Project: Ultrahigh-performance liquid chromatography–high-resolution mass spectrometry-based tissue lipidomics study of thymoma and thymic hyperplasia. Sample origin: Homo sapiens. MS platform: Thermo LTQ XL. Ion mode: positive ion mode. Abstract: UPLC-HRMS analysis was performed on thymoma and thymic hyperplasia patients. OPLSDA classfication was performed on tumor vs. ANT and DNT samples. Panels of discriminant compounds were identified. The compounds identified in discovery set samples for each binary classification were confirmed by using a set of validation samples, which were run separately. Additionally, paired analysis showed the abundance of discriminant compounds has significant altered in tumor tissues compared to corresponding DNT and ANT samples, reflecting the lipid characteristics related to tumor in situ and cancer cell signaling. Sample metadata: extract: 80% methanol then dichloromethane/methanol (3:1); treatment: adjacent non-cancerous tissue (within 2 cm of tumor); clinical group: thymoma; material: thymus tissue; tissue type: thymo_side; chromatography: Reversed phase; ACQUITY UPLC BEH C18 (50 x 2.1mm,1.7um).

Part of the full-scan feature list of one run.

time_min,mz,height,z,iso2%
3.72,240.180,1.0e4,-,-
3.72,650.472,5.3e3,1,-
3.72,201.008,3.2e3,-,-
3.78,907.612,3.0e3,-,-
3.80,218.211,3.1e3,-,-
3.82,110.059,1.7e4,-,-
3.84,906.942,6.1e3,-,-
3.85,886.538,4.1e3,-,-
3.87,125.107,2.7e4,-,-
3.89,145.169,6.9e4,-,-
3.89,113.107,5.5e4,-,-
3.89,115.122,4.8e4,-,-
3.89,123.055,4.4e4,-,-
3.89,892.601,5.2e3,-,-
3.89,891.931,4.5e3,-,-
3.93,196.813,5.0e3,-,-
3.93,198.704,3.6e3,-,-
3.95,113.107,5.3e4,-,-
3.95,151.061,4.1e3,-,-
3.97,116.106,1.5e4,-,-
3.97,892.267,8.0e3,1,-
3.99,670.466,4.7e4,1,5
3.99,792.572,2.8e4,1,12
3.99,907.277,5.9e3,-,-
3.99,726.527,4.5e3,1,-
3.99,600.553,3.7e3,-,-
4.01,833.569,2.9e3,-,-
4.03,776.578,4.5e4,1,8
4.03,530.345,1.6e4,-,-
4.03,877.258,5.6e3,3,-
4.03,906.608,4.4e3,-,-
4.05,863.584,4.0e3,-,-
4.06,144.101,1.7e4,-,-
4.06,862.582,7.1e3,3,-
4.06,847.907,6.2e3,3,-
4.06,196.810,5.4e3,-,-
4.08,145.169,7.1e4,-,-
4.08,121.122,6.5e4,-,-
4.08,624.602,1.8e4,1,-
4.08,157.133,5.0e3,-,-
